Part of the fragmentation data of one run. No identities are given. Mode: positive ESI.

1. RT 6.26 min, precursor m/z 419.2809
strong (>30%): 419.277
medium (5-30%): 417.279 369.355 352.970 307.102 281.818 266.167 237.871 208.113 199.103 171.073 161.977 156.081 132.939 123.116 115.902 107.083 83.982

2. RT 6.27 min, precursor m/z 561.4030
strong (>30%): 561.396
medium (5-30%): 558.805 472.438 430.040 426.674 402.260 383.959 383.175 376.187 350.823 305.069 302.142 293.866 241.112 197.863 168.961 155.071 111.042

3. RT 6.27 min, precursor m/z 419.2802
strong (>30%): 419.275
medium (5-30%): 417.289 391.239 364.163 361.233 324.661 319.247 293.141 286.808 234.934 232.928 221.161 215.102 171.068 162.971 149.026 108.938 92.048

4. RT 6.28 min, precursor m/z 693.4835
strong (>30%): 693.475
medium (5-30%): 661.433 535.879 514.822 491.854 474.725 454.028 394.166 380.884 379.057 276.177 270.000 251.153 248.219 226.077 155.066 151.069 129.980

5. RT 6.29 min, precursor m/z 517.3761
strong (>30%): 517.374
medium (5-30%): 464.957 430.919 384.021 336.888 332.170 313.138 294.869 287.034 249.132 218.928 203.133 202.113 185.010 182.071 162.910 123.116 115.005

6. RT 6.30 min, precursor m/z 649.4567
strong (>30%): 560.764 549.351 520.882 516.006 499.764 481.217 480.706 473.221 387.880 381.167 289.972 281.788 247.886 229.864 219.031 197.969 143.081 84.044

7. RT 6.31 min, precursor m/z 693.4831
strong (>30%): 693.475 438.221 430.254 424.227 423.207 421.228 420.187 402.315 375.199 350.275 314.196 303.170 257.054 248.169 226.952 223.871 216.087 135.112

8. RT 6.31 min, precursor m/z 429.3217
strong (>30%): 429.318
medium (5-30%): 415.208 414.693 340.253 311.236 290.145 287.145 279.191 263.130 261.123 238.080 231.169 225.123 207.021 191.146 191.099 158.024 136.993

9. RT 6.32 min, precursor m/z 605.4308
strong (>30%): 605.422
medium (5-30%): 603.408 593.761 546.951 535.303 509.255 479.137 449.543 337.113 333.194 331.220 321.088 291.917 200.921 175.161 169.124 163.121 147.120

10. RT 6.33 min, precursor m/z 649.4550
strong (>30%): 646.368 461.206 437.368 399.256 389.171 383.152 379.209 377.183 368.353 361.891 319.218 315.870 303.333 271.083 267.094 261.226 185.075 143.062

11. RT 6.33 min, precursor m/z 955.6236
strong (>30%): 686.436 685.437
medium (5-30%): 688.447 687.451 686.515 662.416 624.022 621.206 559.464 558.382 456.252 294.160 293.172 273.135 197.970
weak (<5%): 688.399 618.298 373.155

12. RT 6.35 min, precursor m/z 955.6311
strong (>30%): 687.448 686.446 685.432 293.172
medium (5-30%): 703.424 685.292 684.735 572.804 521.027 493.546 426.826 361.914 320.999 319.122 244.894 181.055 132.985 107.964

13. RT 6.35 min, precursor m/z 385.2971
strong (>30%): 341.216 302.170 288.851 283.267 277.916 272.126 259.193 248.963 238.142 207.884 199.131 181.057 173.089 161.101 150.080 149.058 123.113 114.128

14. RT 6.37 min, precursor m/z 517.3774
strong (>30%): 517.371
medium (5-30%): 407.132 403.850 388.437 367.349 319.780 301.205 294.166 264.197 251.156 189.126 189.041 180.982 175.127 159.062 153.928
weak (<5%): 302.990 249.176

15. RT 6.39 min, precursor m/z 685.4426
strong (>30%): 685.442
medium (5-30%): 683.455 580.773 561.373 514.786 481.270 386.185 353.067 345.128 343.891 311.259 294.173 289.142 275.175 250.202 221.075 204.967 199.145

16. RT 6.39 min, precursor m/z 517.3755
strong (>30%): 517.371 499.841 444.204 316.001 293.167 174.885 133.052
medium (5-30%): 514.777 404.747 357.984 349.085 345.217 343.282 296.208 273.162 214.161 213.983 89.011

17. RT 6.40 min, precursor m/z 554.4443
strong (>30%): 535.354 522.942 521.119 477.274 341.318 340.322 284.264 283.262 173.055 170.091 116.034 102.088
medium (5-30%): 373.243 334.234 293.163 256.283 119.049 114.848

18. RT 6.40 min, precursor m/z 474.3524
strong (>30%): 474.350
medium (5-30%): 408.379 374.783 370.342 340.287 336.337 320.892 319.741 280.080 258.848 209.223 201.246 190.910 180.929 152.008 139.072 135.006 116.864

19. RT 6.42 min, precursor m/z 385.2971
strong (>30%): 385.292
medium (5-30%): 323.142 316.390 313.029 311.288 308.902 298.221 288.929 277.093 264.779 189.019 184.853 181.048 153.056 125.053 109.066 107.052 97.064

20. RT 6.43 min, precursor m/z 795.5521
strong (>30%): 795.549
medium (5-30%): 750.124 616.947 613.339 477.226 474.074 443.043 435.783 415.269 398.186 375.218 356.231 349.140 309.931 283.944 260.888 175.132 130.157

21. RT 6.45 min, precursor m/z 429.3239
strong (>30%): 429.319 88.941
medium (5-30%): 404.150 391.818 384.290 368.811 362.236 349.285 340.206 337.663 315.962 294.873 279.062 273.896 270.189 258.835 246.182 217.109

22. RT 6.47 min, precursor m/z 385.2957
strong (>30%): 385.296 344.326 201.138 181.052 153.060
medium (5-30%): 343.141 321.138 301.154 249.035 230.930 223.139 162.108 147.050 125.096 125.064 109.105 109.073 109.058

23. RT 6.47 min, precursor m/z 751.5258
strong (>30%): 751.515
medium (5-30%): 737.482 711.376 686.429 685.430 663.456 640.703 631.427 526.822 517.816 470.813 449.151 419.253 385.301 221.158 202.932 133.096 107.044

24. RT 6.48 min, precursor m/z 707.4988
strong (>30%): 707.491
medium (5-30%): 705.457
weak (<5%): 705.880 678.147 551.322 525.314 489.671 467.295 440.128 435.189 415.297 379.188 339.131 317.212 225.139 143.052 133.084 118.975

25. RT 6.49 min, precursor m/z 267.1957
strong (>30%): 237.141 230.081 224.139 219.090 209.108 182.097 181.092 177.097 170.093 138.086 137.132 123.987 120.948 111.084
medium (5-30%): 209.223 154.056 100.873

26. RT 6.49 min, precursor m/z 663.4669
strong (>30%): 663.461
medium (5-30%): 608.387 551.327 496.263 495.264 440.213 439.197 384.155 383.136
weak (<5%): 552.329 529.924 441.218 385.211 376.240 327.079 319.076 298.249 291.217

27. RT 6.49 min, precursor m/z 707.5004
strong (>30%): 707.490
medium (5-30%): 700.553 670.039 666.253 609.529 607.411 602.923 581.180 557.272 495.253 483.752 460.906 449.977 355.290 324.861 290.202
weak (<5%): 441.301 64.898

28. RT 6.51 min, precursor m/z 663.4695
strong (>30%): 663.465
medium (5-30%): 607.384 551.328 496.268 495.261 439.201 384.143 383.140 327.074 307.105
weak (<5%): 608.394 552.333 497.270 440.202 356.234 328.089 317.283 309.076

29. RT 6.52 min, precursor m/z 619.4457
strong (>30%): 619.438
weak (<5%): 616.196 551.088 539.982 500.094 459.241 441.264 437.239 376.866 371.810 370.978 363.882 350.264 344.012 287.196 265.726 261.197 261.174

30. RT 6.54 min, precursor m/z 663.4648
strong (>30%): 607.390 552.331 551.326 496.267 495.263 440.200 439.206 383.144 327.080
medium (5-30%): 608.409 591.328 553.344 449.783 384.143 363.164 307.101 251.017 147.117

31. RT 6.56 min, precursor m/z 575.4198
strong (>30%): 575.412
medium (5-30%): 393.210
weak (<5%): 567.306 519.311 437.313 417.669 414.847 391.688 383.066 344.407 319.218 301.143 299.147 270.140 207.107 168.141 118.071 95.094

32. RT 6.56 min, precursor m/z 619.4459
strong (>30%): 619.441
medium (5-30%): 529.118 499.213 491.801 467.549 457.188 437.234 375.234 362.185 282.995 281.211 265.139 181.159 162.065 151.123 133.986 133.070 93.070

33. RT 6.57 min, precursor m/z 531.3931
strong (>30%): 531.387
weak (<5%): 529.410 490.508 489.310 455.772 441.540 423.662 422.192 405.904 357.219 349.185 340.099 282.162 272.175 248.071 242.913 184.881 128.954

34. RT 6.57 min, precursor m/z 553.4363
strong (>30%): 551.349 550.648 529.362 398.190 387.230 355.311 340.819 326.888 293.176 289.724 251.087 234.147 229.182 205.078 198.104 169.010 136.176 59.930

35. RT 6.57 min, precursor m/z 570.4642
strong (>30%): 563.288 500.370 457.162 419.237 368.354 313.110 297.273 289.128 286.104 247.063 216.986 207.101 195.115 157.097 154.897 149.111 146.816 102.090

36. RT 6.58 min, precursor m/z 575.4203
strong (>30%): 572.385 479.067 454.227 432.996 419.233 407.189 378.828 341.698 335.290 329.238 298.070 281.143 251.077 211.130 208.809 198.135 174.061 129.069

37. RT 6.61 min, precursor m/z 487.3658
strong (>30%): 487.362
medium (5-30%): 305.162
weak (<5%): 422.184 370.690 369.304 338.193 327.846 309.241 294.688 289.132 263.156 259.193 257.891 228.105 221.163 197.046 155.954 129.982

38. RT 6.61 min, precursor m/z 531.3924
strong (>30%): 531.385
medium (5-30%): 455.326 454.922 454.821 390.236 349.178 347.164 345.782 312.188 309.363 264.870 249.157 246.282 238.252 219.981 206.837 176.073 120.989

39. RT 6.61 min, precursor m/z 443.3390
strong (>30%): 443.333
medium (5-30%): 434.222 403.210 376.187 353.669 293.790 282.135 270.245 265.116 261.123 253.756 209.119 190.852 145.102 136.911 133.114 121.092 89.874

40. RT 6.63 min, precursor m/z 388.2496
strong (>30%): 388.253 328.230 305.048 278.121 276.116 216.099 194.115 176.104 167.108 158.097 148.113 139.110 135.080 134.133 130.070 111.044 106.072 95.050

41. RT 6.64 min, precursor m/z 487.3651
strong (>30%): 485.356 484.234 480.484 419.172 388.249 365.338 317.194 314.923 302.177 267.198 248.162 226.871 223.136 136.911 133.096 122.097 121.990 118.999

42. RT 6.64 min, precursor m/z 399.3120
strong (>30%): 399.307
medium (5-30%): 397.182 396.322 348.267 348.222 329.307 329.155 325.138 284.910 267.826 258.060 255.006 219.167 217.113 212.866 203.809 184.878 144.960

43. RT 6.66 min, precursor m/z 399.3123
strong (>30%): 399.308
medium (5-30%): 397.758 392.314 379.991 306.068 288.770 262.050 256.286 242.173 218.864 217.102 204.250 197.995 175.019 172.864 165.028 130.027 109.103

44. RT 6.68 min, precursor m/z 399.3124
strong (>30%): 397.360 378.746 356.215 347.131 341.227 325.665 302.216 263.159 261.026 243.823 240.182 237.132 234.991 202.079 196.011 175.008 159.117 129.993

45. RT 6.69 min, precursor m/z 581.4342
strong (>30%): 303.211 302.207
medium (5-30%): 550.363 534.317 385.163 382.412 368.246 303.153 302.137 280.990 277.113 256.767 242.204 227.198 221.895 183.236 178.001 125.060

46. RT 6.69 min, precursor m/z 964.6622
strong (>30%): 686.434 685.433
medium (5-30%): 757.802 687.428 570.472 545.848 530.744 496.277 496.198 456.728 358.725 309.195 304.298 303.222 301.136 299.208 265.317 129.989

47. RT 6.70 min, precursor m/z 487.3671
strong (>30%): 487.360
medium (5-30%): 485.132 485.091 484.282 391.278 385.465 371.189 347.253 319.154 241.999 229.064 211.093 187.152 184.139 183.098 150.979 139.889 122.102

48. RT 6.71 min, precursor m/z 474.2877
strong (>30%): 474.281 414.254 362.161 343.705 342.054 302.134 202.115 195.137 193.121 190.121 181.859 157.096 148.121 125.062 119.047 115.057 107.962 57.921

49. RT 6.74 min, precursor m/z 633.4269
strong (>30%): 630.042 610.729 593.480 587.454 587.410 537.404 533.333 517.168 490.513 428.988 420.762 379.184 376.318 355.074 320.867 272.977 226.946 166.086

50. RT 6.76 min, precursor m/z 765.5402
strong (>30%): 765.537
medium (5-30%): 720.512 697.896 694.404 686.428 685.419 661.443 513.134 495.422 477.682 408.286 374.290 273.175 224.187 216.916 185.883 158.979 108.078

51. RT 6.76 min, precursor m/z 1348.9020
strong (>30%): 686.438 685.433
medium (5-30%): 688.447 687.445 489.799
weak (<5%): 685.114 639.716 560.208 537.403 460.825 339.186 227.135

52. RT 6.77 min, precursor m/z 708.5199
strong (>30%): 608.397 607.395 560.119 552.329 551.314 505.324 496.276 495.268 441.195 439.201 420.199 383.146 375.307 365.086 328.084 327.086 209.024 129.067

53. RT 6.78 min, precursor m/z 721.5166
strong (>30%): 721.510 685.435
medium (5-30%): 719.828 685.338 679.423 671.581 608.409 607.383 551.387 538.171 495.281 495.250 418.198 383.150 374.292 315.994 280.850 166.050

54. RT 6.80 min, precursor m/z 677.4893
strong (>30%): 663.451 607.392 551.327 495.264 439.205 383.137
medium (5-30%): 608.375 552.338 508.276 496.273 493.700 403.386 312.258 239.128 200.971 141.125 140.080 125.062

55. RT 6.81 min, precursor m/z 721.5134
strong (>30%): 685.430
medium (5-30%): 699.089 664.496 653.354 624.658 607.393 607.356 570.006 497.267 496.260 495.274 440.208 439.184 368.375 368.339 367.253 311.291 129.989

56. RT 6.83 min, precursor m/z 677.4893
strong (>30%): 677.480
medium (5-30%): 663.459 631.437 607.380 552.330 551.320 495.267 439.201 385.155 384.141 383.137 379.731 331.869 328.084 327.075 285.768 182.899 155.071

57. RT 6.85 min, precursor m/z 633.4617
strong (>30%): 633.455
medium (5-30%): 437.237
weak (<5%): 630.747 621.082 621.042 609.785 504.711 429.982 387.167 220.040 177.943 175.121 164.913 161.132 147.925 147.115 133.997 103.078

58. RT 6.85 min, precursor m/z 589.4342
strong (>30%): 589.427
medium (5-30%): 394.217 319.175 313.197 230.196 184.110 181.164 134.918
weak (<5%): 587.410 586.224 474.833 393.214 292.993 232.076 221.080 207.191 186.053 106.060

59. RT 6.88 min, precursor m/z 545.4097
strong (>30%): 545.402
medium (5-30%): 531.565 500.053 485.360 440.131 431.261 385.172 360.775 338.874 311.168 299.246 289.175 278.888 211.955 184.972
weak (<5%): 367.436 338.123 238.891

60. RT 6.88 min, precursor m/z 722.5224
strong (>30%): 686.435 685.434
medium (5-30%): 617.356 584.918 552.341 551.333 368.864 329.877 249.176 203.096 117.098 115.078
weak (<5%): 657.297 591.144 585.583 495.254 432.018 304.058

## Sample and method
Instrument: maXis
Sample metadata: dose: 10 µM; extract: methanol; run type: standard
Study: NIH Pharmacologically Active Library
MassIVE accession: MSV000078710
